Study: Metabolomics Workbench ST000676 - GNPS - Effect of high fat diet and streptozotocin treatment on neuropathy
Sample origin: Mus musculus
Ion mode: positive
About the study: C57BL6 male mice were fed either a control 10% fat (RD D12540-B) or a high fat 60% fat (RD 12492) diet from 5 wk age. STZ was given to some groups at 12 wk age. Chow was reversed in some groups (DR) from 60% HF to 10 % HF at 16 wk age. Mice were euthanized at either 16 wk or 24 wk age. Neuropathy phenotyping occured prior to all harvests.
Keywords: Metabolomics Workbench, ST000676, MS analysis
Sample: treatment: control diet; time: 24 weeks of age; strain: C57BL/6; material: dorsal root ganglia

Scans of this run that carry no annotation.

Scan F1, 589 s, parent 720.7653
dominant (50-100%): m/z 662.7184; 605.5522
major (15-50%): m/z 703.7274; 579.5355
minor (4-15%): m/z 702.7060; 619.6603; 184.0718
trace (0-4%): m/z 703.6895; 703.5460; 703.5199; 684.7234; 633.6749; 421.2642; 380.3626; 59.0632

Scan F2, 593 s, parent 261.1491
dominant (50-100%): m/z 98.9749
major (15-50%): m/z 226.1388; 201.0766; 160.0007; 158.9943; 142.0329; 140.0027; 99.9783
minor (4-15%): m/z 220.0977; 201.0676; 201.0556; 200.0602; 160.0366; 139.9907

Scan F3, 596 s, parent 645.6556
dominant (50-100%): m/z 645.6608
major (15-50%): m/z 508.5851
minor (4-15%): m/z 627.6577; 197.0808
trace (0-4%): m/z 509.5746

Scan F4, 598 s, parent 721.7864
dominant (50-100%): m/z 721.7859; 620.6654; 606.5475; 508.5845
major (15-50%): m/z 634.6747; 509.5844; 102.1273
minor (4-15%): m/z 704.7346; 703.7270; 686.7100; 634.7111; 621.6898; 580.5239; 284.3006; 214.1575
trace (0-4%): m/z 704.6971; 620.7259; 620.6298; 580.5621; 397.2800; 368.3907

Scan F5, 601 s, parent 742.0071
dominant (50-100%): m/z 742.0085
major (15-50%): m/z 577.8539
minor (4-15%): m/z 659.9370
trace (0-4%): m/z 723.6881; 706.6964; 706.6695; 659.9122; 658.9296; 627.5278; 576.8475; 534.5917; 534.5814; 509.5882; 468.4095

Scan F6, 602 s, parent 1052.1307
dominant (50-100%): m/z 1052.1333; 1033.9193; 508.5811
minor (4-15%): m/z 633.6368; 632.6333; 625.6313; 264.2684
trace (0-4%): m/z 651.6448; 624.6254; 615.6285; 605.6067; 265.2720; 184.0727

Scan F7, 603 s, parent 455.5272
dominant (50-100%): m/z 301.3297; 300.3259
minor (4-15%): m/z 357.3916
trace (0-4%): m/z 356.3880; 329.3620; 283.3179

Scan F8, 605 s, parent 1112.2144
dominant (50-100%): m/z 1076.9329; 508.5822
major (15-50%): m/z 1112.2037; 1094.9648; 1094.9344
minor (4-15%): m/z 1095.9630; 1095.9038; 1094.9995; 668.6765; 668.6494; 666.6454; 534.5856
trace (0-4%): m/z 1094.9011; 1084.9418; 1077.9238; 649.6012; 631.6360

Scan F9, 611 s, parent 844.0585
dominant (50-100%): m/z 659.5909; 564.6122; 547.4739; 184.0740
major (15-50%): m/z 826.8547; 825.8728; 825.8322; 756.7584; 659.6346; 649.7153; 573.4854; 534.6100; 534.5916; 522.5945
minor (4-15%): m/z 742.7681; 659.5666; 577.5062; 565.6041

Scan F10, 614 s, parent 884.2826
dominant (50-100%): m/z 884.2827
major (15-50%): m/z 580.8233; 579.8232; 563.4932
minor (4-15%): m/z 867.7146; 625.5109; 612.8995; 612.8769; 611.8756; 600.5203; 599.5154; 581.8293; 578.8203
trace (0-4%): m/z 867.7830; 867.7551; 866.7357; 847.7780; 826.6867; 797.5446; 614.8990; 611.5202; 611.5004; 601.5222; 599.4877; 597.4806; 587.5125; 580.8514; 578.7873; 575.5235; 575.4912; 563.5413; 561.4658; 534.6146; 534.5879; 287.2417; 269.2316

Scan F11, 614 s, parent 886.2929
dominant (50-100%): m/z 886.2971; 581.8345
major (15-50%): m/z 613.8883
minor (4-15%): m/z 601.5216; 589.5157; 587.5107; 582.8445; 580.8203
trace (0-4%): m/z 869.7426; 615.5546; 614.8958; 612.8992; 599.5148; 564.4978; 563.4899; 535.5934; 184.0751

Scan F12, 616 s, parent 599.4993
dominant (50-100%): m/z 599.5019
major (15-50%): m/z 563.6290
trace (0-4%): m/z 339.2894; 189.1700; 175.1614; 79.0594

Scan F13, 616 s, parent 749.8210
dominant (50-100%): m/z 749.8183; 648.7018
major (15-50%): m/z 662.7213; 102.1288
trace (0-4%): m/z 732.7646; 714.7328; 691.7501; 634.5748; 284.2933

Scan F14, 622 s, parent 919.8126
dominant (50-100%): m/z 614.8962
major (15-50%): m/z 615.8992; 613.8925
minor (4-15%): m/z 88.1134
trace (0-4%): m/z 612.8938

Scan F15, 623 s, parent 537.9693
dominant (50-100%): m/z 535.9057; 285.3339
major (15-50%): m/z 284.3307

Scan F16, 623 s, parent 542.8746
dominant (50-100%): m/z 537.6157
major (15-50%): m/z 538.6078; 535.9335; 535.9149
minor (4-15%): m/z 539.4861; 539.1531; 539.1320; 538.9899; 538.9513; 538.6414
trace (0-4%): m/z 539.3193; 285.3292

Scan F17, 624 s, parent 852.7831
dominant (50-100%): m/z 852.7791
major (15-50%): m/z 578.5106
minor (4-15%): m/z 581.5337; 580.5293; 579.5202; 577.5106; 554.5160; 553.5036; 552.5001; 551.4933
trace (0-4%): m/z 835.7754; 835.7333; 817.6643; 801.6121; 607.5455; 606.5453; 576.5102; 575.5206; 555.5066; 550.4941; 536.6064; 265.2444

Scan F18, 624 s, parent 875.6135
dominant (50-100%): m/z 604.5359; 602.5208; 601.5177; 578.5198; 577.5168; 576.5048; 575.5013
major (15-50%): m/z 858.7617; 603.5338
minor (4-15%): m/z 872.9874; 840.7504; 574.4907; 265.2522; 263.2367
trace (0-4%): m/z 573.4844; 340.2916; 339.2879; 313.2732; 266.2570; 264.2398

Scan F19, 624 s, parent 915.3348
dominant (50-100%): m/z 915.3307; 612.8846; 611.8785; 610.8719
major (15-50%): m/z 613.8909
minor (4-15%): m/z 609.8662
trace (0-4%): m/z 614.8941

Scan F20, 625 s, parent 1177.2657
dominant (50-100%): m/z 537.6108; 536.6113
major (15-50%): m/z 1177.2625
trace (0-4%): m/z 1159.0432

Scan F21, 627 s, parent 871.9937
dominant (50-100%): m/z 593.6495; 184.0746
major (15-50%): m/z 687.6228; 601.5174; 592.6404; 575.4970
minor (4-15%): m/z 872.0024; 854.7598; 854.7150; 853.9036; 853.8511; 686.5916; 603.5268; 599.5184; 592.6793; 577.5253; 576.4760; 574.5073; 573.5212; 573.4955; 573.4766; 551.4823; 550.4984; 537.6334; 537.6160; 536.6026; 481.5099; 312.2660; 185.0777
trace (0-4%): m/z 784.5538; 600.5336; 589.5026; 480.5423

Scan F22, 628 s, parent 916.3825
dominant (50-100%): m/z 612.8856; 611.8788
major (15-50%): m/z 613.8914
minor (4-15%): m/z 614.8943; 610.8727

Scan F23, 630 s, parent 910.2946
dominant (50-100%): m/z 910.2996
major (15-50%): m/z 608.8592; 606.8436
minor (4-15%): m/z 611.8781; 610.8621; 609.8641; 607.8510; 605.8345
trace (0-4%): m/z 893.6526; 859.5895; 828.7116; 823.5554; 627.5342; 612.8829; 610.8878; 609.8939; 606.8120; 605.8595; 604.8326; 603.5350; 580.5368; 563.5034

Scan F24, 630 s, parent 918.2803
dominant (50-100%): m/z 613.8905
major (15-50%): m/z 614.8955
minor (4-15%): m/z 612.8835

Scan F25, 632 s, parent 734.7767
dominant (50-100%): m/z 734.7759
major (15-50%): m/z 676.7249; 184.0736
minor (4-15%): m/z 688.7688; 536.6079
trace (0-4%): m/z 732.2555; 717.7579; 717.7401; 717.7195; 717.7022; 717.6612; 717.5775; 716.7810; 716.7402; 699.6947; 688.8080; 661.7067; 604.6652; 578.6223; 538.6403; 538.6125; 537.6053; 537.5287; 536.6357; 496.3374; 437.4579; 380.3811; 340.3602; 340.3515; 59.0622

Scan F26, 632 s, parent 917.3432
dominant (50-100%): m/z 917.3464; 612.8854
major (15-50%): m/z 613.8911
minor (4-15%): m/z 611.8781
trace (0-4%): m/z 614.8997; 59.0622

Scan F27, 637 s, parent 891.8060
dominant (50-100%): m/z 891.8156
major (15-50%): m/z 604.5394; 592.5404
minor (4-15%): m/z 603.5311; 591.5365
trace (0-4%): m/z 874.7973; 620.5688; 619.5649; 618.5451; 609.5451; 578.5204; 577.5201; 576.5110; 563.5377; 59.0621

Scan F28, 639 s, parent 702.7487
dominant (50-100%): m/z 702.7468; 339.2894
major (15-50%): m/z 364.2610; 313.2734
minor (4-15%): m/z 390.2746
trace (0-4%): m/z 700.5157; 684.5367; 674.7496; 311.2584; 266.2837

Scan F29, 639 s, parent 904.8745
dominant (50-100%): m/z 605.5402; 604.5375
major (15-50%): m/z 603.5320
minor (4-15%): m/z 887.7972; 631.5558; 607.5574; 606.5523; 602.5222
trace (0-4%): m/z 901.9280; 630.5539; 601.5176; 579.5236; 577.5078; 576.5029

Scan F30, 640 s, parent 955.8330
dominant (50-100%): m/z 938.8275; 656.5720
major (15-50%): m/z 658.5850; 657.5797; 655.5575; 632.5696; 630.5518; 629.5533; 628.5397; 627.5352; 604.5316; 603.5333; 602.5230; 565.6464; 564.6404
minor (4-15%): m/z 920.8444; 920.8198; 897.7731; 895.7692; 878.5838; 870.7453; 682.5913; 631.5592; 607.5486; 606.5536; 605.5301; 601.5275; 600.5219; 600.4921; 599.4961

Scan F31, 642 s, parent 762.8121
dominant (50-100%): m/z 762.8223; 704.7648
major (15-50%): m/z 564.6436; 184.0724
minor (4-15%): m/z 565.6456; 340.3579; 284.2924
trace (0-4%): m/z 745.7922; 745.7661; 745.5893; 727.7563; 716.7897; 702.5606; 577.5325; 577.5056; 566.6419; 186.0779; 185.0781

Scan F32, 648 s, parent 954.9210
dominant (50-100%): m/z 564.6444
major (15-50%): m/z 633.5798
minor (4-15%): m/z 937.8220; 655.5677; 653.5483; 627.5344; 605.5475
trace (0-4%): m/z 681.5854; 631.5658; 625.5191; 287.2361

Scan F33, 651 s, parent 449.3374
dominant (50-100%): m/z 449.3374; 59.0631
minor (4-15%): m/z 102.1281
trace (0-4%): m/z 368.3517

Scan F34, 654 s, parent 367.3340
dominant (50-100%): m/z 88.1133
major (15-50%): m/z 367.3345; 89.1162
trace (0-4%): m/z 322.3061; 147.1193

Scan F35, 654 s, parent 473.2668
dominant (50-100%): m/z 473.2646
minor (4-15%): m/z 413.2693; 413.2417; 361.2057; 88.1127; 59.0625
trace (0-4%): m/z 378.9327; 305.1356; 249.0647; 226.9931; 153.0559

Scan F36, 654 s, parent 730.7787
dominant (50-100%): m/z 392.2922; 339.2889
major (15-50%): m/z 730.7755
minor (4-15%): m/z 712.5625
trace (0-4%): m/z 294.3125

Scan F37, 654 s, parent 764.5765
dominant (50-100%): m/z 623.5127; 102.1287
major (15-50%): m/z 715.7352; 623.4952; 579.5253; 550.6428; 338.3766
minor (4-15%): m/z 623.5546; 607.3760; 605.5720; 579.5440; 578.6398; 551.3270; 369.3489; 356.3834; 185.0767; 184.0800; 88.1123
trace (0-4%): m/z 169.1895; 101.1184

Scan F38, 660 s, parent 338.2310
dominant (50-100%): m/z 59.0633
major (15-50%): m/z 60.0836; 60.0660
minor (4-15%): m/z 321.3143; 303.3098; 279.1586; 256.2617; 254.1837; 209.1225; 205.0863; 149.0229; 88.1136
trace (0-4%): m/z 321.2960; 321.2636; 296.2872; 296.2019; 280.1858; 280.0969; 278.9457; 268.2790; 261.0565; 255.1447; 246.1859; 240.2338; 237.1220; 198.1803; 195.0854; 156.1368; 149.1334; 135.1193; 111.1181; 109.1017; 97.1006; 95.0839; 84.0831; 69.0723

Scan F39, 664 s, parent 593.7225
dominant (50-100%): m/z 591.7881
major (15-50%): m/z 341.3969
minor (4-15%): m/z 340.3947; 285.3346; 284.3311

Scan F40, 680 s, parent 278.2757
dominant (50-100%): m/z 149.0230
major (15-50%): m/z 205.0859; 158.0121
minor (4-15%): m/z 218.0697; 121.0274; 98.9756
trace (0-4%): m/z 218.0322; 159.0166
